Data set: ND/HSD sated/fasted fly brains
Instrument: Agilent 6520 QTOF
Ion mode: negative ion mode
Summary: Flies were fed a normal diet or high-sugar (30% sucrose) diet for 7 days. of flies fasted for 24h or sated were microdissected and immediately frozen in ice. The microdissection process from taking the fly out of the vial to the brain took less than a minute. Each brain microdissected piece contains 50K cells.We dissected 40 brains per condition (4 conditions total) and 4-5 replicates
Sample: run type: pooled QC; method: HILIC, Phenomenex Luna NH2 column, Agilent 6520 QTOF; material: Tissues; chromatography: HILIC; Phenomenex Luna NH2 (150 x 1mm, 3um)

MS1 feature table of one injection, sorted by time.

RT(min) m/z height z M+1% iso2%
14.37 143.105 7.6e2 - - -
14.38 154.061 1.0e3 - - -
14.38 208.071 9.9e2 - - -
14.38 230.918 9.6e2 - - -
14.40 198.962 1.4e3 - - -
14.40 154.063 9.8e2 - - -
14.40 983.987 7.9e2 - - -
14.40 691.976 7.8e2 - - -
14.40 192.956 7.5e2 - - -
14.42 156.950 1.6e3 - - -
14.43 270.880 7.5e2 - - -
14.48 208.935 9.1e2 - - -
14.50 157.123 1.6e3 - - -
14.50 233.048 9.0e2 - - -
14.50 214.928 8.9e2 - - -
14.52 193.054 1.1e3 - - -
14.53 950.955 1.4e3 2 97 -
14.55 292.897 1.5e3 - - -
14.55 134.972 1.1e3 - - -
14.55 288.909 8.6e2 - - -
14.57 276.941 7.6e2 - - -
14.58 996.018 1.6e3 1 27 -
14.60 292.890 1.6e3 - - -
14.60 195.083 1.4e3 - - -
14.60 352.869 7.5e2 - - -
14.63 247.043 1.3e3 - - -
14.65 217.001 9.4e2 - - -
14.65 270.881 8.7e2 - - -
14.67 288.906 9.9e2 - - -
14.72 310.895 1.0e3 - - -
14.72 217.005 8.1e2 - - -
14.73 325.017 7.1e2 - - -
14.77 234.922 1.3e3 - - -
14.77 270.881 1.1e3 - - -
14.77 270.933 8.2e2 - - -
14.77 192.069 8.2e2 - - -
14.77 193.053 7.0e2 - - -
14.82 233.043 9.1e2 - - -
14.82 171.137 7.6e2 - - -
14.82 253.019 7.5e2 - - -
